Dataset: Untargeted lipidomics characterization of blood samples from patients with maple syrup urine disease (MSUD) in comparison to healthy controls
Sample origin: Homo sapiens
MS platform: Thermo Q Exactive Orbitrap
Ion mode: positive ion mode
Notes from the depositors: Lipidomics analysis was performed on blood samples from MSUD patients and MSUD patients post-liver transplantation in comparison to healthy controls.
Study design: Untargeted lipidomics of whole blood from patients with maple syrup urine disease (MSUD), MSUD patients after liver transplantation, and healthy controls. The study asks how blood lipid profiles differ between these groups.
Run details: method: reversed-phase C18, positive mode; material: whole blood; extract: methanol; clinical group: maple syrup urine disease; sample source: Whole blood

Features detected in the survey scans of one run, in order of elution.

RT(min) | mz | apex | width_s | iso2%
2.16 | 385.3460 | 1.4e5 | 4 | -
2.16 | 628.1937 | 1.1e5 | 7 | -
2.16 | 797.5141 | 9.7e4 | 16 | -
2.16 | 467.2363 | 6.8e4 | 5 | -
2.16 | 310.3100 | 5.9e4 | 8 | -
2.16 | 377.2681 | 5.4e4 | 8 | -
2.16 | 841.6397 | 4.7e4 | 7 | -
2.16 | 202.1799 | 4.0e4 | 113 | -
2.16 | 511.3961 | 4.0e4 | 5 | -
2.16 | 178.1225 | 3.6e4 | 129 | -
2.16 | 269.2107 | 2.9e4 | 120 | -
2.16 | 181.1334 | 2.6e4 | 13 | -
2.16 | 167.1065 | 2.2e4 | 9 | -
2.16 | 155.1065 | 2.0e4 | 11 | -
2.18 | 462.4147 | 2.2e5 | 8 | -
2.18 | 872.5631 | 1.6e5 | 13 | -
2.18 | 860.5980 | 1.1e5 | 8 | -
2.18 | 269.1855 | 7.8e4 | 74 | -
2.18 | 732.4799 | 5.4e4 | 11 | -
2.18 | 467.3701 | 4.9e4 | 9 | -
2.18 | 183.1014 | 3.6e4 | 108 | -
2.18 | 874.6247 | 3.6e4 | 7 | -
2.18 | 445.2328 | 2.9e4 | 51 | -
2.18 | 747.4985 | 2.5e4 | 7 | -
2.20 | 725.5660 | 1.2e5 | 4 | -
2.20 | 804.5726 | 8.9e4 | 8 | -
2.20 | 758.4955 | 4.9e4 | 18 | -
2.20 | 536.3707 | 4.6e4 | 5 | -
2.20 | 197.1170 | 1.8e4 | 7 | -
2.22 | 844.5677 | 1.4e5 | 6 | 29
2.22 | 956.5239 | 1.3e5 | 4 | -
2.22 | 418.3885 | 1.3e5 | 9 | -
2.22 | 401.3616 | 4.3e4 | 5 | -
2.24 | 858.5835 | 1.9e5 | 14 | -
2.24 | 852.5373 | 1.3e5 | 9 | -
2.24 | 786.5261 | 1.0e5 | 9 | -
2.24 | 399.3460 | 7.6e4 | 9 | -
2.24 | 684.5615 | 6.9e4 | 6 | -
2.24 | 802.5201 | 6.7e4 | 9 | -
2.24 | 885.5468 | 6.2e4 | 5 | -
2.24 | 423.3441 | 5.7e4 | 6 | -
2.24 | 901.5409 | 3.3e4 | 10 | -
2.24 | 760.2212 | 3.1e4 | 112 | -
2.26 | 383.3303 | 1.5e5 | 9 | -
2.26 | 824.5404 | 1.1e5 | 13 | -
2.26 | 184.1694 | 6.9e4 | 108 | -
2.26 | 374.3622 | 6.8e4 | 6 | -
2.26 | 261.1305 | 6.4e4 | 53 | -
2.26 | 716.4857 | 6.1e4 | 10 | -
2.26 | 746.5301 | 5.4e4 | 8 | -
2.26 | 357.3356 | 5.2e4 | 9 | -
2.26 | 331.2085 | 4.9e4 | 52 | -
2.26 | 982.5387 | 4.8e4 | 5 | -
2.26 | 156.1382 | 4.2e4 | 108 | -
2.26 | 152.1069 | 3.9e4 | 110 | -
2.26 | 213.1483 | 3.5e4 | 118 | -
2.29 | 167.1541 | 2.4e5 | 58 | -
2.29 | 157.1698 | 2.3e5 | 53 | -
2.29 | 454.2919 | 2.1e5 | 6 | -
2.29 | 273.1668 | 2.0e5 | 75 | -
2.29 | 150.0265 | 1.3e5 | 5 | -
2.29 | 261.1480 | 1.0e5 | 6 | -
2.29 | 277.1753 | 9.8e4 | 100 | -
2.29 | 256.1838 | 9.8e4 | 43 | -
2.29 | 822.5242 | 9.4e4 | 17 | -
2.29 | 309.2266 | 8.2e4 | 110 | -
2.29 | 742.5002 | 7.2e4 | 17 | -
2.29 | 200.0591 | 6.7e4 | 97 | -
2.29 | 190.0495 | 6.4e4 | 5 | -
2.29 | 245.1856 | 6.1e4 | 116 | -
2.29 | 490.3885 | 6.1e4 | 6 | -
2.29 | 226.2162 | 5.2e4 | 92 | -
2.29 | 171.1016 | 5.2e4 | 76 | -
2.29 | 698.4740 | 5.0e4 | 10 | -
2.29 | 366.3357 | 5.0e4 | 9 | -
2.29 | 342.3362 | 4.7e4 | 40 | -
2.29 | 239.1276 | 4.5e4 | 26 | -
2.29 | 156.1494 | 4.4e4 | 53 | -
2.29 | 137.0959 | 4.2e4 | 79 | -
2.29 | 261.1802 | 4.1e4 | 70 | -
2.29 | 213.1594 | 3.6e4 | 91 | -
2.29 | 833.2395 | 3.5e4 | 72 | -
2.29 | 1057.2941 | 3.5e4 | 62 | -
2.29 | 253.1905 | 3.4e4 | 36 | -
2.29 | 907.2585 | 3.2e4 | 77 | -
2.29 | 246.1697 | 3.1e4 | 109 | -
2.29 | 316.2115 | 3.0e4 | 59 | -
2.29 | 205.0858 | 2.8e4 | 89 | -
2.29 | 125.1074 | 2.8e4 | 59 | -
2.29 | 166.1589 | 2.6e4 | 12 | -
2.31 | 840.5714 | 2.4e5 | 9 | -
2.31 | 778.6175 | 1.9e5 | 5 | -
2.31 | 231.1587 | 1.6e5 | 5 | -
2.31 | 826.5551 | 1.6e5 | 14 | -
2.31 | 756.5522 | 1.5e5 | 8 | -
2.31 | 552.4829 | 1.1e5 | 5 | -
2.31 | 129.0551 | 1.1e5 | 5 | -
2.31 | 456.4034 | 8.6e4 | 6 | -
2.31 | 189.1118 | 8.0e4 | 5 | -
2.31 | 779.5806 | 5.9e4 | 8 | -
